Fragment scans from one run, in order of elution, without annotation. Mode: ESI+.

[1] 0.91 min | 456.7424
strong (>30%): 110.070 129.102 166.061 220.108 223.155 237.133 251.151 407.706
medium (5-30%): 147.113 258.143

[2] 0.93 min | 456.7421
strong (>30%): 110.070 130.086 166.062 220.106 237.133 251.150 407.206
medium (5-30%): 147.111 164.116 223.158

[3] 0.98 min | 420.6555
strong (>30%): 201.122 232.102 363.143
medium (5-30%): 127.049 129.101 173.053 175.117 246.098 275.102 283.124

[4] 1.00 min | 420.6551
strong (>30%): 201.122
medium (5-30%): 120.082 145.058 156.100 173.126 183.145 202.123 241.109 318.143 363.142

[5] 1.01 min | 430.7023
strong (>30%): 110.072 129.102 136.075 167.082 173.129 175.116 185.093 188.069 287.148
medium (5-30%): 215.140

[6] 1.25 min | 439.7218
strong (>30%): 110.071 120.080 129.101 136.077 147.114 173.127 184.106 201.120 207.113 255.139

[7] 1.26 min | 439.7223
strong (>30%): 129.102 136.076 147.113 159.077 167.083 173.128 199.074 207.111 255.148 419.221

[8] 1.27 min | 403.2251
strong (>30%): 110.070 155.082 159.075 173.091 185.054 185.163 201.086
medium (5-30%): 102.057 173.129 187.105

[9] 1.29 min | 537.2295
strong (>30%): 120.081 276.134
medium (5-30%): 121.083 134.045 191.065 191.117 231.110 262.102 277.134 376.189

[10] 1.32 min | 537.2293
strong (>30%): 120.080 276.134
medium (5-30%): 134.046 191.065 191.117 205.097 217.085 262.103 347.170 537.223

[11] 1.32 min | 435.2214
strong (>30%): 110.072 120.081 173.127 183.114 187.108 203.098 231.094 237.142 251.104 354.141

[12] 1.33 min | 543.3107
strong (>30%): 130.086 543.317
medium (5-30%): 120.082 129.102 145.096 147.111 230.153 248.159 268.161 319.194

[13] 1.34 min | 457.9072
strong (>30%): 110.071 120.080 129.103 140.070 147.112 185.094 187.140 203.103 234.145 331.197

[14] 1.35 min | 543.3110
strong (>30%): 147.112 248.158 543.311
medium (5-30%): 110.070 130.083 159.076 201.124 272.161 296.164 319.201

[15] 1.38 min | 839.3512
strong (>30%): 177.090 207.114 217.155 243.107 372.155 460.184 477.202 605.247 606.252 839.353

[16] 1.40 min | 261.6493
strong (>30%): 120.080
medium (5-30%): 103.056 110.100 121.082 130.088 142.046 147.115 156.101 175.117 183.112

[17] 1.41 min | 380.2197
strong (>30%): 110.071 120.080 126.055 129.103 156.102 189.085 201.120 288.201
medium (5-30%): 136.078 303.143

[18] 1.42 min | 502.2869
strong (>30%): 110.070 155.081 185.164 201.087 213.159 272.123 342.202
medium (5-30%): 173.091 213.086 215.133

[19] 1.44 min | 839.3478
strong (>30%): 207.113 366.173 477.204 605.251 821.352 839.351
medium (5-30%): 186.093 241.079 390.175 459.200

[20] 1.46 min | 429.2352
strong (>30%): 185.163 187.109 201.087 215.138
medium (5-30%): 120.080 185.093 213.087 216.140 223.108 225.123

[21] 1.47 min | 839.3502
strong (>30%): 606.249 839.348
medium (5-30%): 241.076 243.111 366.176 372.140 459.195 460.181 473.186 477.209

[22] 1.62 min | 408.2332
strong (>30%): 110.068 120.082 129.101 136.076 147.113 197.125 199.075 253.089 294.176 349.142

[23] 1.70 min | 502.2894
strong (>30%): 175.117 177.089 185.090 185.166 187.146 200.137 215.137 271.175 274.139 500.350

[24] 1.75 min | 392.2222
strong (>30%): 129.103 132.101 147.110 167.046 198.110 238.118 244.166
medium (5-30%): 130.087 171.112 182.101

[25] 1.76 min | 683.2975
strong (>30%): 622.028 683.297
medium (5-30%): 198.087 232.095 253.117 287.137 472.208 500.211 539.998 665.295

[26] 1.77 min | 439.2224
strong (>30%): 110.072 136.075 143.116 156.075 199.107 215.138 216.137 221.104 267.111 396.148

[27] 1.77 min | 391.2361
strong (>30%): 129.101 130.086 142.056 147.115 167.042 171.113 184.073 244.163
medium (5-30%): 141.101 345.205

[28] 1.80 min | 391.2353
strong (>30%): 130.086 147.113 159.092 184.074 212.065 238.116 244.165 245.169
medium (5-30%): 110.072 171.116

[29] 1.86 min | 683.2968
strong (>30%): 622.027
medium (5-30%): 141.068 155.079 166.087 235.111 259.142 310.141 500.211 665.288 683.299

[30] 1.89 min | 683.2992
strong (>30%): 216.099 622.027
medium (5-30%): 141.065 145.055 259.142 285.112 324.125 500.212 623.026 683.293

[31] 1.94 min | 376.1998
strong (>30%): 120.080 129.101 147.113 171.113 185.089 199.109 207.112 244.162 249.088 349.213

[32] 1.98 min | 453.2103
strong (>30%): 120.080 159.078 175.119 177.100 343.210
medium (5-30%): 136.076 169.094 226.121 231.112 255.144

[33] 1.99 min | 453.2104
strong (>30%): 120.081 136.074 175.117 177.100 255.141
medium (5-30%): 129.102 177.034 326.173 343.208 359.127

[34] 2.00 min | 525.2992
strong (>30%): 215.140
medium (5-30%): 155.080 167.042 169.097 212.137 216.143 240.134 286.181 287.170 300.151

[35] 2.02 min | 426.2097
strong (>30%): 129.099 136.075 147.110 181.059 199.068 217.082 237.123 244.163 245.076 245.168

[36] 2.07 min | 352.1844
strong (>30%): 308.158 352.186
medium (5-30%): 120.079 129.100 130.087 136.072 160.079 181.096 251.137 255.140

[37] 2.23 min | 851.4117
strong (>30%): 231.167 244.164 851.411
medium (5-30%): 136.076 245.166 246.082 328.115 346.121 491.172 509.189

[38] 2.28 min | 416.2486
strong (>30%): 136.075 141.065 169.061 183.114 186.086 197.129
medium (5-30%): 129.104 158.093 185.097 200.137

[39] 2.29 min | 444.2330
strong (>30%): 102.057 120.082 136.075 175.117 183.111 201.122 203.067 217.077 244.093 416.258

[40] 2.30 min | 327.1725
strong (>30%): 110.071 120.080 129.102 139.085 147.115 166.060 215.136 229.157 237.134 262.138

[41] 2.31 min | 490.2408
strong (>30%): 129.101 147.110 175.114 185.091 189.085 203.102 215.140 231.097 240.134 420.201

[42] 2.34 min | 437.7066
strong (>30%): 110.072 136.075 173.095 309.128
medium (5-30%): 101.071 167.090 175.119 185.056 185.094 215.132

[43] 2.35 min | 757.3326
strong (>30%): 313.148 757.338
medium (5-30%): 157.096 244.092 268.130 331.163 355.164 406.151 478.199 487.209

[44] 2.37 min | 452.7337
strong (>30%): 120.079 129.103 136.075 147.111 158.092 215.139 217.080 251.118
medium (5-30%): 138.071 370.224

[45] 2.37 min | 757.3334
strong (>30%): 145.056 244.096 253.118 283.103 382.173 400.184 574.238 592.277 757.337
medium (5-30%): 147.072

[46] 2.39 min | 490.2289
strong (>30%): 140.071 175.119 203.102 231.097
medium (5-30%): 173.125 185.091 204.105 215.137 272.134 420.202

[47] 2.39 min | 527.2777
strong (>30%): 127.084 133.059 195.076 203.102 212.101 266.149 308.160
medium (5-30%): 220.141 232.141 325.187

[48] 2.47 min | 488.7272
strong (>30%): 120.081 255.144 343.207
medium (5-30%): 175.118 177.102 191.117 272.169 276.134 288.082 458.235

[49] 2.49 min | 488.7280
strong (>30%): 120.081 255.145 343.208
medium (5-30%): 175.118 177.101 191.116 272.171 276.133 288.084 458.234

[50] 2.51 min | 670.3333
strong (>30%): 110.072 155.092 249.098 266.124 285.152 422.211 670.332
medium (5-30%): 267.123 323.146 394.220

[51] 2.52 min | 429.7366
strong (>30%): 110.070 129.103 158.090 175.118 183.074 187.107 200.104 215.136 226.115 243.133

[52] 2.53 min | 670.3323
strong (>30%): 110.071 155.091 249.099 266.124 422.211 670.330
medium (5-30%): 263.099 285.156 320.131 394.222

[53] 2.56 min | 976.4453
strong (>30%): 976.450
medium (5-30%): 343.207 344.215 347.188 458.246 591.640 632.361 712.334 739.298 959.393

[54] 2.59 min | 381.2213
strong (>30%): 129.102 130.087 136.075 147.113 155.081 173.127 201.122 217.081 248.159 270.108

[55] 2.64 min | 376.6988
strong (>30%): 120.080 175.119 176.107 201.120
medium (5-30%): 129.103 136.073 158.093 173.128 259.139 276.165

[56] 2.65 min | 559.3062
strong (>30%): 143.118 258.109 286.138 329.177 357.179
medium (5-30%): 136.077 159.075 171.112 300.154 442.259

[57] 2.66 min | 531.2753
strong (>30%): 129.101 136.075 175.116 185.089 187.106 229.154
medium (5-30%): 157.097 173.087 183.110 189.088

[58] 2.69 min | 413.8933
strong (>30%): 110.071 120.080 129.102 130.087 147.112 175.118 197.128 234.144 288.203 308.166

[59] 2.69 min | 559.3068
strong (>30%): 171.112 187.068 203.139 213.085 214.151 217.083 245.076 286.139 344.141 357.178

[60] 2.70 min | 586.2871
strong (>30%): 110.071 155.092 249.097 266.124 586.285
medium (5-30%): 129.102 147.112 186.086 258.144 520.257

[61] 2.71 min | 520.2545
strong (>30%): 120.079 129.103 136.074 157.134 173.092 187.109 189.087 201.123 217.081 233.164

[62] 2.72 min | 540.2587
strong (>30%): 136.075 166.050 175.118 183.076 200.102 360.200 408.143 473.281
medium (5-30%): 158.092 272.138

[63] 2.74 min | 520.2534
strong (>30%): 110.072 120.081 129.100 136.076 173.091 187.108 201.123 217.081 234.145 235.119

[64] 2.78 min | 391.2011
strong (>30%): 110.071 129.102 155.091 167.080 266.125 323.144
medium (5-30%): 113.072 258.143 288.108 305.136

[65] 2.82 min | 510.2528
strong (>30%): 129.102 136.076 157.060 175.070 187.108 203.066 240.132 258.145 260.088 327.162

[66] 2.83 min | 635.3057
strong (>30%): 189.086 217.082 267.109
medium (5-30%): 110.072 126.054 171.076 187.106 240.096 259.089 288.116

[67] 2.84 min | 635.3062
strong (>30%): 189.087 217.082 288.120
medium (5-30%): 110.070 172.073 187.107 259.094 319.142 389.166 497.274

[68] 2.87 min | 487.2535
strong (>30%): 102.054 104.053 129.103 146.062 174.059 187.071 199.108 227.102 275.208 303.099

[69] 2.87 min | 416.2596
strong (>30%): 110.071 129.102 136.075 147.114 159.077 173.128 175.119 183.112 195.077 201.123

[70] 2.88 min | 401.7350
strong (>30%): 110.071 129.101 136.076 141.103 159.112 169.096 169.132 173.128 175.118 186.122

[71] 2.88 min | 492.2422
strong (>30%): 110.072 120.081 129.102 136.076 147.113 156.076 173.128 175.116 215.138 338.182

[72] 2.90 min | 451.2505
strong (>30%): 129.102 159.077 173.126 186.122 201.125 217.117
medium (5-30%): 120.079 136.075 141.063 175.117

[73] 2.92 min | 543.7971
strong (>30%): 138.090 155.117 175.116 182.128 183.112 200.140 207.110 211.106 244.092 518.267

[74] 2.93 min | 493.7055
strong (>30%): 129.102 136.074 158.092 167.081 175.117 187.144 201.121 206.092 212.101 467.220

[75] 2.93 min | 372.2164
strong (>30%): 110.070 129.102 173.128 229.154
medium (5-30%): 120.080 136.075 147.113 157.133 175.119 186.122

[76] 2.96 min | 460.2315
strong (>30%): 104.054 129.102 130.087 136.075 141.100 143.119 173.127 175.118 199.108 201.122

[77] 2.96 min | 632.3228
strong (>30%): 260.087 286.102 331.122 374.168 384.152 402.162 515.241
medium (5-30%): 155.082 159.073 403.162

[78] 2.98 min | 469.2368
strong (>30%): 110.071 120.080 129.103 136.075 147.111 212.103 217.081 218.149 235.111 240.097

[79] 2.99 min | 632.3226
strong (>30%): 145.061 260.087 331.123 357.139 374.169 384.148 402.160 515.248
medium (5-30%): 285.119 487.253

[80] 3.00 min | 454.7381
strong (>30%): 102.055 120.080 129.102 147.111 240.134
medium (5-30%): 110.072 130.087 136.075 226.120 249.124

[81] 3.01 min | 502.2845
strong (>30%): 110.072 129.103 157.133 185.128 201.086 201.121
medium (5-30%): 173.129 215.139 229.116 254.151

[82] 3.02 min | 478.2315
strong (>30%): 110.071 129.102 136.075 173.129 175.117 201.123 215.139 260.105 261.091 329.189

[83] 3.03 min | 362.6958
strong (>30%): 120.081
medium (5-30%): 103.053 110.071 129.102 130.085 147.112 175.119 176.105 187.143 248.159

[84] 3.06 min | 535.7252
strong (>30%): 102.054 110.071 136.076 175.118 187.106 213.087 231.097 245.077 321.150 469.219

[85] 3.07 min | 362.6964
strong (>30%): 110.071 120.080 129.101 147.112 187.143
medium (5-30%): 130.086 175.118 176.106 189.091 248.161

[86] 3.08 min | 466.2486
strong (>30%): 110.072 120.080 129.101 145.060 158.090 175.118 202.081 432.254
medium (5-30%): 117.066 183.111

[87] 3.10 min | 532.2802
strong (>30%): 129.102 136.076 167.078 173.128 175.120 183.149 185.092 215.138 231.100 244.164

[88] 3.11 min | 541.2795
strong (>30%): 187.143
medium (5-30%): 129.101 136.075 142.122 188.146 215.138 258.145 275.169 278.114 366.129

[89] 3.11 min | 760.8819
strong (>30%): 169.096 240.133 241.081 342.128 360.139 413.164 444.243 612.332
medium (5-30%): 213.087 408.221

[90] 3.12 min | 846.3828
strong (>30%): 244.090 245.077 315.130 371.186 428.211 559.234 587.232 658.264 771.351 772.350

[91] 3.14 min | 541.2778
strong (>30%): 136.075 187.143
medium (5-30%): 143.118 187.105 188.145 200.137 215.139 251.101 258.143 480.170

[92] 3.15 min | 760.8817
strong (>30%): 342.130 413.168 444.247 612.334
medium (5-30%): 169.095 240.133 241.080 259.093 360.140 545.793

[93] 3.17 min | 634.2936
strong (>30%): 235.107
medium (5-30%): 120.080 172.061 175.085 204.132 216.096 217.081 236.109 263.102 301.103

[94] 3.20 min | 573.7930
strong (>30%): 110.070 120.080 129.103 147.113 175.117 187.106 215.136 216.096 243.134 244.095

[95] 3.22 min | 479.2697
strong (>30%): 110.072 120.080 129.102 136.076 171.112 173.129 175.118 187.144 199.107 226.119

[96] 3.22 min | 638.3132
strong (>30%): 120.079 173.092 186.123 202.082 215.138 242.112 356.156 374.165 445.239 473.232

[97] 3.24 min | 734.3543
strong (>30%): 242.112 245.075 357.137 379.123 397.136 415.146 468.172 486.182 504.191 617.276

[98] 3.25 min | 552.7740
strong (>30%): 136.076 155.081 157.096 157.132 175.118 187.144 197.130 201.122 205.099 215.138

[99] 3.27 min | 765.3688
strong (>30%): 110.071 337.196 765.368
medium (5-30%): 167.094 175.117 195.087 309.130 365.192 422.210 651.804

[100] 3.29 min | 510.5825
strong (>30%): 110.071 136.076 175.118 201.086 488.282
medium (5-30%): 173.091 195.087 224.114 309.130 417.245

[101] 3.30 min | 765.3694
strong (>30%): 765.372
medium (5-30%): 110.071 167.091 175.119 337.199 365.189 651.803 708.831 746.382 762.382

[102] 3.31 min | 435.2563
strong (>30%): 120.082 129.102 130.086 147.112 185.165 199.107 204.133 215.138 227.102 318.178

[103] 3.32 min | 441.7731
strong (>30%): 101.071 129.103 136.076 183.112 183.148 200.138 211.143 228.134 339.203 357.214

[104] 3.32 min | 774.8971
strong (>30%): 169.096 240.134 342.129 360.138 413.165 640.366
medium (5-30%): 241.082 431.176 472.273 559.812

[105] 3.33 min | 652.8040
strong (>30%): 129.102 226.118 652.802
medium (5-30%): 201.125 213.086 229.094 258.145 314.170 344.125 544.211

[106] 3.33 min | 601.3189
strong (>30%): 101.069 136.074 143.117 171.112 173.129 175.119 199.073 229.155 265.119 482.307

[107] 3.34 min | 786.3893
strong (>30%): 169.097 240.133 241.079 258.145 276.153 342.128 413.166 472.275 570.803 786.387

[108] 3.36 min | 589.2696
strong (>30%): 157.133 185.128
medium (5-30%): 147.112 158.136 185.164 186.131
weak (<5%): 129.102 201.124 213.160 215.139

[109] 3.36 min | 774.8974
strong (>30%): 169.096 240.134 342.128 360.139 413.165 472.273
medium (5-30%): 213.088 259.091 431.180 640.369

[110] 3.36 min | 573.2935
strong (>30%): 201.123 229.118 272.106
medium (5-30%): 129.101 136.074 173.126 175.117 183.113 200.140 358.160

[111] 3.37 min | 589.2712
strong (>30%): 157.133 185.128
medium (5-30%): 129.101 147.112 158.137 185.164 272.170
weak (<5%): 186.130 201.123 248.106

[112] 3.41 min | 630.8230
strong (>30%): 157.134 175.119 185.127 246.158 605.284
medium (5-30%): 217.081 231.096 240.138 243.132 433.246

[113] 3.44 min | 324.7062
strong (>30%): 120.081 129.101 130.086 147.114 204.135
medium (5-30%): 110.071 186.124 191.117 199.179 275.168

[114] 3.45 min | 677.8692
strong (>30%): 147.113 157.133 185.128 186.087 242.149 259.176 283.104 384.187 513.227
medium (5-30%): 260.195

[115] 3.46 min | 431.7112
strong (>30%): 110.072 120.079 129.102 136.075 141.063 147.112 199.106 201.120 227.101 357.216

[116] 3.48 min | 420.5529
strong (>30%): 120.081 129.103 130.087 136.077 147.112 183.148 211.142 226.117 260.197
medium (5-30%): 140.071

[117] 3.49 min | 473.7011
strong (>30%): 120.080 129.103 136.075 147.112 201.122 217.079 245.078
medium (5-30%): 130.087 253.130 278.151

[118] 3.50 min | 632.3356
strong (>30%): 129.103 272.171
medium (5-30%): 131.115 136.076 147.114 169.097 227.104 242.149 245.126 273.175

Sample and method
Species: Mus musculus
MS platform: maXis
Preparation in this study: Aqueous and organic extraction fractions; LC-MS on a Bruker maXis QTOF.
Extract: aqueous
Study: Mouse dataset
